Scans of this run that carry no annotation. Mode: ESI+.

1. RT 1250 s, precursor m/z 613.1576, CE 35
(484.2495 1000)
(355.1116 798)
(595.2083 208)
(466.3091 52)
(409.1024 42)
(538.1938 29)

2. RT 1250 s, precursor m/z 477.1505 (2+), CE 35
(307.1288 1000)
(613.3043 83)

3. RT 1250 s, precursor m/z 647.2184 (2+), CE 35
(439.3876 1000)
(548.9936 791)
(261.0055 678)
(301.1348 459)
(611.1898 348)
(629.5208 347)
(587.3578 319)
(444.5195 293)
(618.8851 274)
(583.1819 263)

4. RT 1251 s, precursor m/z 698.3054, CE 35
(530.1639 1000)
(360.2477 535)
(369.9074 75)
(535.2570 49)
(511.4533 33)
(253.2328 33)
(378.9875 32)
(539.3284 24)

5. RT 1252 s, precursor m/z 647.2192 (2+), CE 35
(476.8134 1000)
(307.2244 570)
(455.0209 324)
(601.4988 289)
(586.0792 247)
(610.5165 241)
(611.3923 133)
(514.4496 116)
(306.1362 110)
(530.7350 85)

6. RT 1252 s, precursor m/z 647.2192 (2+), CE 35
(476.9615 1000)
(307.0756 462)
(613.3215 411)
(455.1949 199)
(201.2310 145)
(612.2530 132)
(493.9244 99)
(629.2930 96)
(601.2811 49)
(444.0853 48)

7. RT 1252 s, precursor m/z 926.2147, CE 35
(782.1034 1000)
(891.2493 937)
(541.2294 406)

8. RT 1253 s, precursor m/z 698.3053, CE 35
(530.1697 1000)
(360.2173 231)
(596.3118 135)
(294.0627 54)
(681.9177 52)
(568.2029 44)

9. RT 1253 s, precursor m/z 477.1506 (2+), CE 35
(307.1329 1000)
(613.2516 74)

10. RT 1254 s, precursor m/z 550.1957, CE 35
(448.3846 1000)
(395.2179 727)
(245.1639 590)
(538.3267 517)
(531.2698 379)
(421.1848 365)
(446.2941 350)
(540.8817 320)
(532.9452 312)
(475.2128 292)

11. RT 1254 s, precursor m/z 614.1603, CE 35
(484.2430 1000)
(355.1454 666)
(595.2784 175)
(485.1782 161)
(356.2028 110)
(466.2614 46)
(538.2791 31)
(409.2781 31)
(596.3034 29)

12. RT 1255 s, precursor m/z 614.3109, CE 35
(485.2063 1000)
(484.1859 789)
(355.1330 754)
(356.1754 605)
(596.3858 238)
(595.3331 130)
(410.1992 56)
(467.3047 56)
(466.1519 45)
(539.2229 29)

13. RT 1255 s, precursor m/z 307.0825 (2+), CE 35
(355.1304 1000)
(298.6856 959)
(129.9717 866)
(484.2159 567)
(275.6872 499)
(269.6910 367)
(242.5880 265)
(538.2900 134)
(409.1328 130)
(485.2897 129)

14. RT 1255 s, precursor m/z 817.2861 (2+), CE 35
(733.3448 1000)
(800.5640 834)
(477.2624 433)
(625.2708 401)

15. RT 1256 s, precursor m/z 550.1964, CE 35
(532.2679 1000)
(421.2084 434)
(443.3714 368)
(437.8182 358)
(377.1531 318)
(533.5953 231)
(475.3040 230)
(363.3461 168)
(302.2934 158)
(393.9702 153)

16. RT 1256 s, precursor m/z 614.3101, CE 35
(485.2888 1000)
(355.1118 801)
(356.1221 549)
(484.2128 537)
(596.2643 281)
(595.3098 93)
(467.3360 55)
(409.1855 40)
(410.2332 36)
(466.3677 25)

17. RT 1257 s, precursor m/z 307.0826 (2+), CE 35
(355.1734 1000)
(130.0426 897)
(298.7071 734)
(484.2049 569)
(275.7150 452)
(269.7170 304)
(242.8139 257)
(409.1826 129)
(356.1638 112)
(538.2919 108)

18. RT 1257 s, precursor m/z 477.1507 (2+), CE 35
(307.1673 1000)
(613.2574 80)

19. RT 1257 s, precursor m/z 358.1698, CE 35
(342.8863 1000)
(294.1384 980)
(325.0038 935)
(295.9764 614)
(341.8991 557)
(294.8674 424)
(296.9282 411)
(324.3298 325)
(271.1206 320)
(259.7967 217)

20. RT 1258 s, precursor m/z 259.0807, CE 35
(130.0726 1000)
(213.1490 289)
(241.0543 243)
(217.8338 62)
(215.1633 48)
(129.0405 46)
(114.9848 42)
(212.0465 41)
(229.0059 41)
(198.9310 39)

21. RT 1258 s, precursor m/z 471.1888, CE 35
(425.1882 1000)
(461.7307 230)
(407.0581 202)
(427.0456 199)
(323.1972 192)
(453.3847 186)
(365.9017 185)
(262.8614 146)
(452.7199 141)
(220.8828 120)

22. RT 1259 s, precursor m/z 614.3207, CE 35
(485.2919 1000)
(356.2032 686)
(355.1942 490)
(484.1663 453)
(596.2254 318)
(467.2241 85)
(539.2311 37)
(538.0463 23)

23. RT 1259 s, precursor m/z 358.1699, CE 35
(294.2542 1000)
(324.9988 788)
(342.8104 787)
(341.9578 512)
(297.0304 451)
(271.1440 330)
(296.2442 252)
(324.2305 196)
(259.8840 154)
(337.3825 143)

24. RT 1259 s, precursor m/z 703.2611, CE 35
(365.0773 1000)
(497.1724 770)
(318.8965 366)
(479.1362 288)
(534.6039 219)
(572.4351 207)
(637.5748 186)
(363.1492 130)
(395.0491 128)
(451.1318 122)

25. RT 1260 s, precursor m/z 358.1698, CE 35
(295.2001 1000)
(296.0356 750)
(340.8905 709)
(341.8890 514)
(258.8801 383)
(259.9475 360)
(294.3324 354)
(313.1528 156)
(209.8328 126)
(208.8381 104)

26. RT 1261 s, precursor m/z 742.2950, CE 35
(510.3666 1000)
(401.1542 801)
(551.3636 476)
(630.6599 286)

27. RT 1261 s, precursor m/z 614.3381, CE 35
(485.2031 1000)
(356.2413 813)
(355.1426 560)
(484.1264 396)
(596.3251 222)
(410.1471 58)
(465.9756 35)
(408.9166 32)
(467.2876 31)
(231.2289 30)

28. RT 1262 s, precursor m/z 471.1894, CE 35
(425.1943 1000)
(323.0727 866)
(319.8322 424)
(379.1662 393)
(461.8380 388)
(453.2023 380)
(277.1496 378)
(435.2088 304)
(423.0938 279)
(359.0987 260)

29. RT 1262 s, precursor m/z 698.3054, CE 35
(565.3997 1000)
(369.3455 909)
(663.1115 310)
(681.4111 289)

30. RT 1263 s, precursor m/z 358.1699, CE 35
(295.9446 1000)
(295.0429 796)
(340.7397 722)
(341.7927 567)
(294.3414 370)
(259.8764 306)
(208.8172 132)
(313.0467 115)
(209.8487 114)
(259.2335 102)

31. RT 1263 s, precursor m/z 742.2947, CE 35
(580.4202 1000)
(519.8954 894)
(638.3475 820)
(627.2177 680)
(724.3684 554)
(608.4091 490)
(695.9293 388)
(485.1122 367)
(725.4437 361)
(504.7738 341)

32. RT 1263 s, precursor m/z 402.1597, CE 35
(338.9755 1000)
(321.0309 592)
(338.3506 217)
(320.2272 114)
(384.9244 58)
(162.9657 47)
(208.8656 45)
(302.8111 33)
(356.2499 28)

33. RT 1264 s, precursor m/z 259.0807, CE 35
(130.0007 1000)
(240.9267 59)
(213.1433 39)
(83.9784 20)

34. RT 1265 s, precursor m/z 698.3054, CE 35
(333.0723 1000)
(207.1752 751)
(530.0820 684)
(213.0094 533)
(681.3892 303)

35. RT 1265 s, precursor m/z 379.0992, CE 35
(247.1376 1000)
(361.0741 310)
(321.1896 182)
(305.1948 144)
(129.1362 126)
(360.0296 124)
(313.9390 85)
(348.2559 73)
(264.8109 72)
(316.1799 67)

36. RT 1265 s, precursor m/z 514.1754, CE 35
(467.9424 1000)
(338.9241 840)
(320.9070 585)
(291.9332 231)
(467.2991 138)
(337.8962 71)
(302.9431 66)
(384.9429 64)
(380.3839 47)
(383.9521 43)

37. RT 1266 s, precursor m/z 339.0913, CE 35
(321.1665 1000)
(320.3865 448)
(130.0140 278)
(293.0000 182)
(131.1020 106)
(297.9308 105)
(327.2026 89)
(131.9687 88)
(308.8440 78)
(145.0042 74)

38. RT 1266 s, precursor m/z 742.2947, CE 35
(614.0730 1000)
(652.9713 641)
(221.2143 194)

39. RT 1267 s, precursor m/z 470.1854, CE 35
(337.7988 1000)
(424.1526 451)
(294.8484 380)
(340.8767 339)
(251.1245 328)
(219.0545 218)
(259.0328 187)
(451.0921 183)
(378.1510 154)
(423.4727 152)

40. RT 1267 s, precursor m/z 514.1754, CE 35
(468.0999 1000)
(338.9776 661)
(320.8482 446)
(338.0104 223)
(305.7985 140)
(292.1042 108)
(467.4429 100)
(384.9671 56)
(163.0872 52)
(302.8147 41)

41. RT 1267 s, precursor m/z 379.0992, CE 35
(247.0762 1000)
(360.3227 315)
(305.2196 257)
(361.1273 188)
(319.1642 80)
(112.0477 73)
(333.0031 63)
(300.3215 62)
(275.9962 56)
(201.1763 55)

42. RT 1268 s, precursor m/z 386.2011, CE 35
(294.9838 1000)
(258.7627 657)
(366.1214 498)
(340.2182 455)
(321.0371 292)
(256.9305 258)
(368.3458 217)
(369.0541 215)
(314.0630 182)
(323.9154 175)

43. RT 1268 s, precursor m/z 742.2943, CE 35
(697.5818 1000)
(652.7122 371)
(395.1815 211)
(479.4651 140)
(597.3877 121)
(235.1669 107)

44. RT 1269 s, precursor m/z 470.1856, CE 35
(337.9482 1000)
(424.0562 604)
(262.0074 281)
(291.9263 263)
(295.1917 222)
(219.1707 222)
(422.7545 204)
(452.2821 204)
(451.1737 197)
(251.1365 190)

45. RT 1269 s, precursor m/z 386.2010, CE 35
(294.8340 1000)
(340.1822 840)
(341.9856 633)
(114.9719 601)
(178.2237 409)
(324.3262 367)
(208.9537 353)
(254.0443 274)
(367.1896 243)
(366.0222 225)

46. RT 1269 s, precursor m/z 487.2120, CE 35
(440.9930 1000)
(382.6976 679)
(147.0118 603)
(358.1594 249)
(469.3634 167)
(397.0628 112)
(257.1873 89)
(468.1010 68)
(422.7954 68)
(365.2891 66)

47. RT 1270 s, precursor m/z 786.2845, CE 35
(446.4373 1000)
(655.8605 681)

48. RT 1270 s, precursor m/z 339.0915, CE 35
(320.7870 1000)
(129.9542 438)
(163.0150 260)
(293.1006 187)
(292.1519 155)
(130.9752 137)
(303.0840 107)
(144.9498 99)
(315.8274 71)
(311.0453 40)

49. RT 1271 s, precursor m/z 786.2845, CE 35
(511.7955 1000)
(533.9340 968)
(428.0394 757)
(446.0560 719)
(610.3159 613)
(654.4443 564)
(299.2433 468)

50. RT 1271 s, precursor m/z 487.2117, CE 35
(441.0066 1000)
(468.9582 445)
(382.4574 439)
(358.9962 228)
(357.0681 223)
(147.0745 222)
(439.2197 201)
(421.7133 199)
(477.7401 194)
(358.2343 185)

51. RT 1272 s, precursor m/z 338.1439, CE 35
(129.9686 1000)
(291.9384 424)
(208.9179 69)
(291.3300 57)
(320.0112 23)

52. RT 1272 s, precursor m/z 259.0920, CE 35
(129.9404 1000)

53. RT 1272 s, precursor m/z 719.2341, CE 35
(683.2321 1000)
(587.0399 722)
(378.9818 616)
(599.2800 474)
(395.3276 403)
(349.0407 402)
(691.4205 390)
(541.4470 240)
(387.0499 186)

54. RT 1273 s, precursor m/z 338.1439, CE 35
(129.9568 1000)
(291.9337 431)
(291.3300 77)
(208.9790 47)
(162.8860 30)

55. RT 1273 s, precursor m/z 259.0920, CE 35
(129.9340 1000)

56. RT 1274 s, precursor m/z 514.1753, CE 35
(469.0786 1000)
(340.0273 490)
(339.0164 393)
(321.8781 288)
(468.0298 219)
(320.8311 205)
(338.2883 149)
(385.8133 94)
(306.9246 73)
(163.0586 65)

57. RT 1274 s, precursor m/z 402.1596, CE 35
(338.9007 1000)
(339.9156 827)
(321.9562 487)
(320.9351 468)
(384.8914 100)
(303.1510 43)
(162.8023 42)
(385.7097 42)
(208.9936 40)
(356.9968 31)

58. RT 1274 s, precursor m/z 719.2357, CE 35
(653.3445 1000)
(674.9960 587)
(700.9589 498)
(271.1326 319)
(525.3094 132)
(586.6724 113)

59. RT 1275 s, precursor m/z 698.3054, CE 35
(601.0130 1000)
(689.7452 984)
(651.6672 362)
(618.6633 358)
(662.4813 354)
(607.1705 151)

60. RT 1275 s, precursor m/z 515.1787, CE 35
(469.0831 1000)
(468.4647 773)
(338.9088 707)
(339.9397 556)
(321.9750 456)
(320.8713 273)
(386.0986 158)
(293.1912 92)
(337.9334 82)
(306.9459 70)

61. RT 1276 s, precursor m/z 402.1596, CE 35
(339.9026 1000)
(322.0374 530)
(338.9200 413)
(320.9666 254)
(209.9771 43)
(357.1945 30)
(162.8461 29)
(303.0866 28)
(303.8992 25)
(337.1164 23)

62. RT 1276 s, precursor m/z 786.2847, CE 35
(356.9363 1000)
(505.1446 873)
(403.1240 787)
(579.4787 738)

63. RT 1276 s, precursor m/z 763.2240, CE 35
(379.2263 1000)
(497.1424 874)
(726.9926 765)
(466.6837 560)
(455.2133 543)
(421.3914 502)
(453.1642 463)
(491.3339 428)
(555.2574 348)
(506.7690 302)

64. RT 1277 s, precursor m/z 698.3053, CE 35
(368.8165 1000)
(589.8596 416)
(522.0290 259)
(551.1093 248)

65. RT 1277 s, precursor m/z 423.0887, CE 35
(247.0009 1000)
(260.0297 912)
(171.0482 253)
(405.1646 124)
(404.1678 124)
(261.0760 105)
(348.2474 103)
(215.0575 69)
(377.2817 66)
(376.1333 59)

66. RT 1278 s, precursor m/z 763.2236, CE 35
(379.2248 1000)
(681.5052 394)
(727.0776 282)
(745.7208 278)
(506.2142 264)
(631.1474 159)
(697.6214 149)
(479.2681 148)
(678.6469 107)
(518.9273 96)

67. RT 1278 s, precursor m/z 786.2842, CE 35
(553.9763 1000)
(698.4951 405)
(447.2079 404)

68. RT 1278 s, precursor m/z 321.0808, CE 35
(303.0921 1000)
(162.9561 623)
(144.9715 361)
(126.9927 208)
(275.0341 125)
(231.0854 85)
(284.9426 83)
(247.0415 45)
(191.0464 36)
(304.1788 35)

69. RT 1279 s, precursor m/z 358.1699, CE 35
(295.0505 1000)
(340.7404 454)
(258.9499 318)
(294.2856 211)
(208.7848 134)
(114.9203 80)
(258.1282 74)
(339.7033 57)
(241.0132 30)
(178.9034 29)

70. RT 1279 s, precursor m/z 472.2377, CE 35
(425.0752 1000)
(426.1083 356)
(264.1133 291)
(368.0778 277)
(323.0930 211)
(379.1718 94)
(407.2488 87)
(395.1836 69)
(340.1283 53)
(295.0159 51)

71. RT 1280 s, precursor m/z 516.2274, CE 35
(469.9879 1000)
(341.0633 347)
(320.7847 231)
(321.7687 161)
(322.8505 161)
(412.1530 153)
(339.0747 119)
(339.8753 118)
(386.9294 111)
(293.9479 78)

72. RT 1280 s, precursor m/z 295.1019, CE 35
(259.1118 1000)
(271.2432 786)
(228.0366 717)
(205.0522 712)
(277.0886 676)
(114.8585 614)
(190.2350 560)
(133.0132 440)
(144.9365 433)
(214.1310 420)

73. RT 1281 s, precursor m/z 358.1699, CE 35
(295.0940 1000)
(340.7023 534)
(258.7591 402)
(208.8342 149)
(114.9502 86)
(257.9576 63)
(339.7585 44)
(150.1586 38)
(226.1322 34)
(241.0255 32)

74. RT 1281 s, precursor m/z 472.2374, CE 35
(425.1348 1000)
(368.0185 428)
(426.2273 393)
(264.0704 323)
(323.0692 225)
(407.1425 171)
(276.9846 112)
(379.2887 107)
(395.2182 86)
(295.0473 78)

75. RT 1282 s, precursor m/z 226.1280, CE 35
(208.8548 1000)
(208.2119 178)
(162.8672 133)
(180.1830 41)

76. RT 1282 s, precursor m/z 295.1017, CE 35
(228.1900 1000)
(271.3319 893)
(205.1877 840)
(277.2107 641)
(115.0533 581)
(190.1899 576)
(259.1189 448)
(132.9696 352)
(250.2096 336)
(241.0030 294)

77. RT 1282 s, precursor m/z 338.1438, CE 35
(130.0153 1000)
(293.0095 935)
(321.0341 733)
(131.0716 506)
(291.8417 295)
(162.9576 190)
(235.0671 163)
(298.0892 162)
(295.0997 131)
(315.8947 122)

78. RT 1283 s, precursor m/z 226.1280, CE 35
(208.9840 1000)
(162.9168 104)
(180.1165 42)

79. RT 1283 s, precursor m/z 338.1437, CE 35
(130.0228 1000)
(130.9704 638)
(321.0060 537)
(292.9805 534)
(297.9940 234)
(235.0934 207)
(295.0620 161)
(291.8157 154)
(162.8969 115)
(303.2698 114)

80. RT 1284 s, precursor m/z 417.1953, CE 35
(399.0614 1000)
(371.1010 533)
(287.9325 365)
(329.0217 337)
(315.0967 318)
(313.2585 316)
(327.2153 238)
(351.2032 221)
(329.9590 216)
(415.6679 189)

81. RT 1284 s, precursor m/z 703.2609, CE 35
(657.4299 1000)
(574.2385 375)
(417.1945 332)
(479.5038 284)
(532.9358 230)
(613.2049 174)
(494.1815 145)
(639.4614 112)
(363.1749 73)

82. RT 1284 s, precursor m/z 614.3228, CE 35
(485.2660 1000)
(356.3853 836)
(420.1088 573)
(354.9841 496)
(484.3170 465)
(443.9588 303)
(482.0473 221)
(548.7141 187)
(596.5682 150)
(577.8996 144)

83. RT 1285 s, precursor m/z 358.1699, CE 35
(294.1762 1000)
(295.9910 929)
(324.8978 591)
(343.0318 562)
(297.0084 542)
(294.8876 505)
(271.2145 402)
(342.3656 310)
(314.0027 256)
(316.1164 212)

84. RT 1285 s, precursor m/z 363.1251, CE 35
(231.0646 1000)
(317.1535 957)
(345.1275 511)
(275.1904 488)
(316.2283 480)
(315.1796 266)
(259.2270 244)
(273.0312 229)
(333.1053 178)
(334.9738 164)

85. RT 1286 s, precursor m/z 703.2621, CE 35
(495.0836 1000)
(368.2343 873)
(430.9949 659)
(533.3411 531)

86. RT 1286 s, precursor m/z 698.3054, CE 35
(530.3818 1000)
(360.2780 851)
(566.3309 521)
(294.2684 432)
(602.2294 191)
(571.0439 183)
(524.1467 172)
(655.1630 147)
(496.4564 130)
(239.1601 121)

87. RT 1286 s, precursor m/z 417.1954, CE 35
(399.2388 1000)
(315.0550 530)
(327.2115 334)
(371.1591 332)
(401.3483 250)
(328.7903 217)
(334.9076 163)
(313.2381 160)
(339.1336 128)
(343.1510 113)

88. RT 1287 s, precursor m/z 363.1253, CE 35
(231.2104 1000)
(345.0849 902)
(317.1915 663)
(275.1516 533)
(333.2157 470)
(316.3560 448)
(315.1997 258)
(327.1964 225)
(273.2235 223)
(229.2192 145)

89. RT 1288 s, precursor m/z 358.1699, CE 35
(294.3270 1000)
(341.8430 597)
(324.8876 418)
(342.8789 348)
(271.1251 216)
(212.0520 187)
(297.0719 148)
(337.1510 112)
(314.2469 110)
(316.1768 108)

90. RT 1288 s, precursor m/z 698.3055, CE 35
(530.2853 1000)
(360.4149 284)
(487.1655 147)
(538.9904 106)
(306.1123 80)
(681.5991 46)
(519.5557 40)
(568.2364 24)

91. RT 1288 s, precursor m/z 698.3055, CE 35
(529.9424 1000)
(360.3322 782)
(530.5931 228)
(654.0988 197)
(656.3713 95)
(571.0380 94)

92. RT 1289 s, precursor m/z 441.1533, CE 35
(395.0973 1000)
(377.0934 146)
(349.0829 111)
(293.0441 48)
(306.9537 45)
(331.1745 26)
(247.0418 24)

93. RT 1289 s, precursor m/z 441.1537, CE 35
(395.0424 1000)
(377.1458 120)
(349.0792 106)
(306.9734 42)
(247.1494 37)
(293.1118 26)
(331.0826 25)
(353.0895 22)

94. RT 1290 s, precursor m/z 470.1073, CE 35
(424.1238 1000)
(378.1090 191)
(276.1082 107)
(360.1063 51)
(338.0363 47)
(335.9594 44)
(322.0040 37)
(262.0099 32)

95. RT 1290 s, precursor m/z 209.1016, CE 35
(162.9544 1000)
(191.1348 473)
(181.0149 151)
(167.0372 90)
(167.8814 73)
(148.9881 73)
(193.0670 61)
(145.0344 55)
(178.9969 49)
(173.1198 35)

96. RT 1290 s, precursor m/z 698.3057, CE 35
(530.1484 1000)
(511.2529 186)
(360.2026 170)
(428.2310 127)
(507.9257 71)
(443.5385 65)
(568.2928 51)
(615.2001 48)
(226.1275 36)
(477.8026 33)

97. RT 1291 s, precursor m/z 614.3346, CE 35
(485.1957 1000)
(596.4332 229)
(360.9023 200)
(464.0490 197)
(568.0692 191)
(347.1307 153)
(383.8533 147)
(580.8763 141)
(449.5417 119)
(365.2423 110)

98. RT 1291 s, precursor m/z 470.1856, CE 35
(425.0942 1000)
(323.0830 146)
(379.1699 134)
(424.0899 121)
(277.0208 51)
(335.0132 37)
(407.1759 35)
(289.0062 24)
(276.0378 23)

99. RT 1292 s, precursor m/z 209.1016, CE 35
(162.9619 1000)
(191.0686 570)
(181.1141 159)
(167.9642 156)
(144.8315 112)
(148.9019 86)
(193.0117 57)
(153.0005 52)
(134.9360 48)
(151.0058 41)

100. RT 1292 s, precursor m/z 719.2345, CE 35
(578.1134 1000)
(572.0076 284)
(590.5667 242)
(702.0911 86)

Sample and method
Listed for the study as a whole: Petroselinum crispum, blank sample
Instrument: LTQ-FT (Thermo Fisher Scientific)
Sample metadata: organism: Petroselinum crispum; cultivar: Paramount; treatment: cultivation shelf grown; tissue: root
Title: LC-MS analysis of parsley
Accession: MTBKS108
